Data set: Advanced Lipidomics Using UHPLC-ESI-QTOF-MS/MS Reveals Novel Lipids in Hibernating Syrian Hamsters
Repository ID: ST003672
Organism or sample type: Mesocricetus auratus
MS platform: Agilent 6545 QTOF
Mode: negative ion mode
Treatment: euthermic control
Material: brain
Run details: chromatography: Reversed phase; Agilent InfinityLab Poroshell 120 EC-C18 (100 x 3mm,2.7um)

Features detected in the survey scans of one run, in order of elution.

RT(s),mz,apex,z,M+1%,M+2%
434,236.097,8.6e2,-,-,-
434,775.511,4.6e3,1,48,-
434,537.343,1.2e3,-,-,-
434,884.591,1.1e3,-,-,-
434,632.448,8.6e2,-,-,-
434,953.553,7.6e2,-,-,-
434,582.394,7.3e2,-,-,-
435,297.152,4.7e3,1,20,10
435,340.203,2.8e3,-,-,-
435,810.528,2.5e3,1,56,19
435,309.173,2.0e3,1,25,-
435,1226.509,1.4e3,1,61,-
435,863.568,1.2e3,-,-,-
435,139.007,1.1e3,-,-,-
435,337.204,9.9e2,-,-,-
435,294.180,9.8e2,-,-,-
435,492.969,9.1e2,-,-,-
435,535.338,8.6e2,-,-,-
435,151.995,6.0e3,-,-,-
435,764.544,5.8e3,1,52,14
435,123.968,5.7e3,-,-,-
435,319.231,4.9e3,1,22,-
435,452.356,4.3e3,-,-,-
435,498.358,4.3e3,-,-,-
435,265.147,3.6e3,1,14,-
435,818.533,2.6e3,1,52,-
435,1208.462,1.6e3,1,61,26
435,1266.523,1.5e3,1,71,-
435,485.273,1.4e3,1,48,-
435,341.199,7.4e2,-,-,-
435,796.546,7.4e2,-,-,-
435,902.535,7.3e2,-,-,-
436,776.543,3.9e3,1,66,47
436,393.373,1.8e3,1,30,-
436,353.202,1.7e3,-,-,-
436,521.368,1.6e3,-,-,-
436,1126.461,1.4e3,1,53,-
436,850.569,1.3e3,1,47,-
436,561.350,1.3e3,-,-,-
436,928.550,1.1e3,1,50,-
436,1390.513,8.0e2,1,69,-
436,574.972,7.7e2,-,-,-
436,451.356,7.4e2,-,-,-
436,1036.490,7.3e2,1,56,-
436,826.583,4.8e3,1,40,15
436,124.966,3.8e3,-,-,-
436,1044.457,2.1e3,1,62,24
436,172.998,1.7e3,-,-,-
436,743.501,1.5e3,1,75,-
436,786.572,1.2e3,-,-,-
436,872.484,1.1e3,1,58,-
436,825.585,1.1e3,-,-,-
436,489.376,1.1e3,1,44,-
436,313.167,1.0e3,-,-,-
436,784.505,9.3e2,1,51,-
436,852.584,9.0e2,1,60,-
436,1290.465,8.7e2,-,-,-
436,133.012,8.6e2,-,-,-
436,150.999,7.5e2,-,-,-
437,803.563,5.2e3,1,44,22
437,740.567,4.0e3,1,45,14
437,127.054,2.9e3,-,-,-
437,806.576,1.9e3,1,56,-
437,954.488,1.4e3,1,63,-
437,279.182,1.3e3,-,-,-
437,1028.504,1.3e3,-,-,-
437,120.923,1.3e3,-,-,-
437,846.549,1.2e3,1,51,31
437,879.495,1.0e3,1,56,-
437,800.588,9.9e2,1,57,-
437,489.317,8.8e2,-,-,-
437,119.924,3.8e3,-,-,-
437,864.498,3.8e3,-,-,-
437,1184.521,3.4e3,1,71,-
437,911.564,2.9e3,1,74,-
437,419.301,1.9e3,-,-,-
437,946.501,1.9e3,-,-,-
437,1308.512,1.3e3,1,66,26
437,524.332,9.5e2,-,-,-
437,628.283,8.7e2,-,-,-
437,509.354,7.6e2,-,-,-
438,507.354,4.8e3,-,-,-
438,293.176,3.9e3,-,-,-
438,710.287,1.0e3,1,33,-
438,383.174,9.2e2,-,-,-
438,792.289,8.3e2,-,-,-
438,782.495,6.2e3,-,-,-
438,732.268,1.0e3,-,-,-
438,892.487,8.6e2,-,-,-
438,807.529,7.4e2,-,-,-
439,878.492,1.3e3,-,-,-
439,896.502,1.2e3,1,66,-
439,947.505,9.5e2,-,-,-
439,568.262,7.5e2,-,-,-
439,865.501,1.7e3,1,45,-
439,923.527,7.7e2,-,-,-
440,832.548,3.7e3,1,54,-
440,783.498,2.9e3,-,-,-
440,650.266,1.1e3,-,-,-
440,978.504,9.5e2,1,76,-
440,976.466,8.2e2,-,-,-
440,497.360,2.2e3,-,-,-
440,221.153,1.0e3,-,-,-
440,914.469,8.1e2,-,-,-
440,942.522,8.1e2,-,-,-
441,496.363,1.2e3,-,-,-
441,784.572,1.1e3,1,61,-
441,960.494,8.9e2,1,67,-
441,941.488,8.4e2,-,-,-
441,759.499,7.8e2,-,-,-
441,965.512,7.7e2,-,-,-
441,519.348,8.3e2,-,-,-
441,1046.511,8.1e2,-,-,-
441,919.505,8.0e2,1,63,-
442,922.522,1.2e3,-,-,-
442,734.533,9.3e2,-,-,-
442,297.046,5.6e3,1,31,-
443,149.009,6.4e3,-,-,-
443,964.508,1.5e3,-,-,-
443,1030.586,1.1e3,-,-,-
443,534.488,3.1e3,1,41,-
443,758.577,2.4e3,1,48,19
443,620.504,1.6e3,1,43,-
443,570.465,1.4e3,1,49,-
443,598.486,1.2e3,1,40,-
443,840.531,7.9e2,-,-,-
443,623.489,7.3e2,-,-,-
444,1110.583,2.2e3,1,59,23
444,648.481,2.2e3,1,46,-
444,801.468,9.9e2,1,51,-
444,299.044,9.2e2,-,-,-
444,316.076,8.0e2,-,-,-
444,1028.581,5.0e3,1,59,-
444,1017.221,1.2e3,1,75,51
444,1016.223,1.0e3,-,-,-
444,150.009,9.7e2,-,-,-
444,698.556,8.4e2,-,-,-
445,1042.241,2.0e3,1,85,79
445,1192.586,1.0e3,1,63,-
445,905.453,1.0e3,1,54,-
445,815.956,8.5e2,1,67,-
445,1572.897,1.3e3,1,93,-
445,1015.222,9.6e2,-,-,-
446,469.300,2.0e3,1,32,-
446,622.486,1.6e3,-,-,-
446,867.580,1.6e3,-,-,-
446,773.532,4.4e3,1,48,14
446,421.297,1.3e3,-,-,-
447,770.516,1.1e3,1,46,-
447,1045.242,9.8e2,-,-,-
447,468.413,7.7e2,-,-,-
448,668.523,7.7e2,1,55,-
448,816.458,7.4e2,-,-,-
448,860.543,1.2e3,-,-,-
449,951.601,9.8e2,1,63,-
449,1176.778,1.5e3,1,44,-
450,869.598,2.0e3,1,50,-
450,1118.570,8.1e2,-,-,-
450,393.317,1.0e3,-,-,-
451,120.039,1.2e3,-,-,-
451,394.317,1.1e3,-,-,-
451,898.557,7.4e2,1,49,-
451,798.536,3.6e3,1,35,-
451,954.565,3.3e3,-,-,-
451,1175.775,2.2e3,-,-,-
451,1036.567,1.4e3,1,71,24
451,1054.518,8.6e2,1,59,-
452,821.532,1.1e3,-,-,-
452,418.325,9.4e2,-,-,-
452,111.004,2.8e3,-,-,-
452,916.508,8.3e2,-,-,-
452,157.122,7.8e2,-,-,-
453,955.569,1.6e3,-,-,-
453,794.534,1.1e3,-,-,-
453,973.518,1.1e3,1,37,-
454,890.512,2.9e3,1,56,-
454,719.501,1.8e3,1,63,-
454,396.315,9.5e2,-,-,-
454,1002.544,8.9e2,1,69,-
455,891.594,5.1e3,1,33,10
455,972.593,2.6e3,1,54,20
455,972.516,1.5e3,-,-,-
455,784.549,1.2e3,-,-,-
455,247.978,7.4e2,-,-,-
455,501.415,5.3e3,1,32,10
455,110.007,1.3e3,-,-,-
455,439.378,1.0e3,-,-,-
456,920.541,1.8e3,1,58,-
456,1090.518,1.8e3,-,-,-
456,1054.596,1.1e3,1,59,-
456,966.507,9.0e2,-,-,-
456,638.265,1.7e3,1,30,-
456,820.466,1.0e3,1,71,-
456,785.551,8.7e2,-,-,-
457,870.505,2.6e3,-,-,-
457,847.491,1.6e3,1,56,-
457,616.283,9.3e2,1,45,-
457,869.507,8.2e2,-,-,-
457,1008.515,3.6e3,1,53,23
457,698.286,1.2e3,1,32,-
457,1526.021,9.6e2,1,95,50
457,1548.002,9.5e2,1,94,65
457,942.505,9.4e2,1,49,-
458,808.546,3.9e3,1,51,-
458,395.313,2.6e3,-,-,-
458,410.279,2.4e3,-,-,-
458,556.262,1.0e3,-,-,-
458,866.492,9.7e2,-,-,-
458,1034.510,9.1e2,1,48,-
458,908.466,7.7e2,-,-,-
458,720.268,7.4e2,-,-,-
459,884.502,1.1e3,1,56,-
459,860.484,1.1e3,-,-,-
459,1091.521,9.6e2,-,-,-
459,766.518,7.4e2,-,-,-
460,109.010,7.2e2,-,-,-
461,832.510,1.9e3,-,-,-
461,482.298,1.0e3,-,-,-
462,811.531,3.2e3,1,34,11
462,932.573,2.0e3,1,59,26
462,785.597,1.6e3,-,-,-
462,626.535,8.9e2,-,-,-
462,945.563,7.6e2,-,-,-
463,866.572,2.4e3,-,-,-
463,810.586,1.6e3,1,57,-
463,724.572,1.1e3,1,48,-
463,127.076,9.7e2,-,-,-
463,862.557,7.6e2,-,-,-
463,810.527,6.1e3,-,-,-
463,784.593,3.5e3,-,-,-
463,1086.583,3.2e3,1,58,-
463,688.491,1.9e3,-,-,-
463,881.453,1.6e3,1,59,-
463,1168.586,1.3e3,1,75,-
463,963.456,7.5e2,-,-,-
464,661.480,1.5e3,-,-,-
464,944.560,1.5e3,-,-,-
464,833.513,9.9e2,-,-,-
464,287.993,8.8e2,-,-,-
464,620.525,2.6e3,-,-,-
464,777.468,1.4e3,-,-,-
464,867.575,1.0e3,1,41,-
465,948.574,1.2e3,-,-,-
466,958.588,1.4e3,-,-,-
466,621.529,1.2e3,-,-,-
466,509.456,8.1e2,-,-,-
466,1088.589,8.0e2,-,-,-
466,106.989,7.6e2,-,-,-
466,746.512,2.3e3,1,52,17
467,959.592,8.9e2,1,40,-
468,1034.531,1.8e3,1,59,27
469,914.512,1.0e3,1,52,-
469,873.504,9.7e2,1,58,-
469,1116.533,8.4e2,-,-,-
469,952.529,3.8e3,1,64,-
469,896.520,1.3e3,1,51,-
469,614.536,1.1e3,1,45,-
470,763.595,1.2e3,1,40,-
470,872.530,1.7e3,-,-,-
470,887.564,1.6e3,1,64,29
471,664.281,1.0e3,-,-,-
471,954.535,7.4e2,-,-,-
471,285.203,7.4e2,-,-,-
473,699.478,8.2e2,-,-,-
473,1031.599,1.1e3,-,-,-
473,911.564,7.3e2,1,62,-
474,582.509,1.5e3,-,-,-
474,185.118,7.7e2,-,-,-
475,102.974,9.3e2,-,-,-
475,1112.598,8.8e2,1,82,-
475,924.574,7.5e2,1,52,-
475,819.581,7.8e2,-,-,-
476,898.578,6.2e3,-,-,-
476,1030.596,1.9e3,-,-,-
476,814.539,1.5e3,1,60,-
476,638.265,7.9e2,-,-,-
476,857.453,7.4e2,1,83,-
477,948.593,4.3e3,1,65,22
477,823.493,9.6e2,-,-,-
477,1063.585,8.3e2,-,-,-
477,556.262,7.8e2,-,-,-
477,796.466,7.7e2,-,-,-
477,902.513,5.0e3,1,56,17
477,846.504,1.7e3,1,44,-
477,981.583,1.6e3,-,-,-
477,171.102,1.5e3,-,-,-
477,928.506,7.7e2,-,-,-
478,714.507,6.1e3,1,41,12
478,984.516,2.0e3,1,61,33
478,1066.518,1.2e3,1,60,27
478,101.060,9.1e2,-,-,-
479,899.579,3.3e3,1,33,-
479,1062.583,1.2e3,-,-,-
479,519.285,1.2e3,-,-,-
480,760.593,1.0e3,-,-,-
481,468.281,3.1e3,-,-,-
482,775.597,1.6e3,1,47,-
482,455.278,1.0e3,-,-,-
482,916.580,1.4e3,1,60,31
482,551.010,7.6e2,-,-,-
483,667.514,1.5e3,-,-,-
486,183.102,1.6e3,-,-,-
486,511.016,2.1e3,-,-,-
486,984.604,9.1e2,-,-,-
486,482.298,8.3e2,-,-,-
486,942.584,8.3e2,1,62,-
487,778.559,3.4e3,1,53,-
488,582.368,1.1e3,-,-,-
489,930.532,1.0e3,-,-,-
489,713.511,1.6e3,-,-,-
489,924.593,1.1e3,1,68,-
489,686.264,7.7e2,-,-,-
489,796.510,7.5e2,1,56,-
490,842.590,3.7e3,1,47,19
490,872.520,1.7e3,1,48,20
490,582.278,8.4e2,-,-,-
490,642.299,7.6e2,-,-,-
490,886.518,7.3e2,1,55,-
490,1010.531,2.9e3,1,56,23
490,849.507,1.1e3,1,56,-
490,1174.535,8.1e2,1,54,-
490,862.502,7.5e2,1,44,-
491,928.528,5.4e3,1,58,-
491,1092.534,1.5e3,1,60,-
491,954.523,8.2e2,1,48,-
491,828.288,7.2e2,-,-,-
491,664.281,1.3e3,-,-,-
491,746.285,7.8e2,1,58,-
492,653.495,7.7e2,-,-,-
493,761.540,2.6e3,1,54,20
493,737.510,2.3e3,-,-,-
493,776.523,9.9e2,1,54,-
493,482.301,7.8e2,-,-,-
495,180.939,1.0e3,-,-,-
495,168.835,8.9e2,-,-,-
496,158.938,9.6e2,-,-,-
497,608.525,1.6e3,1,41,-
497,142.020,1.3e3,-,-,-
497,429.013,1.4e3,-,-,-
497,482.428,1.0e3,-,-,-
497,439.320,8.6e2,-,-,-
498,347.010,2.4e3,1,17,-
498,147.004,1.7e3,-,-,-
498,934.589,1.1e3,1,61,-
498,551.029,8.2e2,-,-,-
498,306.995,8.2e2,-,-,-
498,837.549,5.8e3,1,53,16
498,469.026,2.0e3,1,18,-
499,168.971,4.2e3,-,-,-
499,887.567,2.6e3,1,59,23
499,143.991,1.2e3,-,-,-
499,265.007,8.8e2,-,-,-
499,919.551,7.5e2,-,-,-
499,116.972,1.2e3,-,-,-
499,352.998,8.7e2,-,-,-
500,170.833,1.3e3,-,-,-
500,146.967,1.3e3,-,-,-
500,427.017,9.3e2,-,-,-
500,176.948,1.1e3,-,-,-
500,675.021,9.7e2,-,-,-
500,172.829,9.4e2,-,-,-
501,183.004,1.0e3,-,-,-
501,847.555,1.3e3,1,57,-
501,228.938,1.3e3,-,-,-
501,806.581,7.4e2,-,-,-
502,593.019,1.8e3,1,22,-
502,182.970,1.0e3,-,-,-
502,968.583,8.1e2,-,-,-
502,148.982,7.6e2,-,-,-
502,270.251,7.3e2,-,-,-
502,941.003,5.2e3,1,19,-
502,551.011,1.1e3,-,-,-
503,305.022,2.2e3,-,-,-
503,804.575,4.9e3,1,53,-
503,769.557,9.6e2,-,-,-
503,187.060,7.2e2,-,-,-
504,120.923,8.0e2,-,-,-
504,860.591,2.2e3,1,57,27
504,509.375,1.3e3,-,-,-
504,822.527,9.8e2,-,-,-
505,913.579,1.7e3,1,68,29
505,880.606,1.5e3,1,36,-
505,102.965,1.5e3,-,-,-
505,788.525,2.0e3,1,51,-
506,740.522,4.0e3,1,50,-
506,768.553,1.7e3,-,-,-
506,134.894,9.0e2,-,-,-
507,936.514,1.1e3,-,-,-
507,792.552,1.1e3,-,-,-
508,481.425,2.9e3,-,-,-
508,101.933,2.8e3,-,-,-
508,540.267,1.3e3,-,-,-
508,1156.525,1.0e3,1,67,-
508,968.606,9.4e2,-,-,-
508,844.489,8.8e2,1,49,-
508,468.281,4.0e3,-,-,-
508,622.270,2.1e3,-,-,-
508,682.291,1.3e3,-,-,-
508,704.273,1.1e3,1,42,-
508,853.513,7.5e2,-,-,-
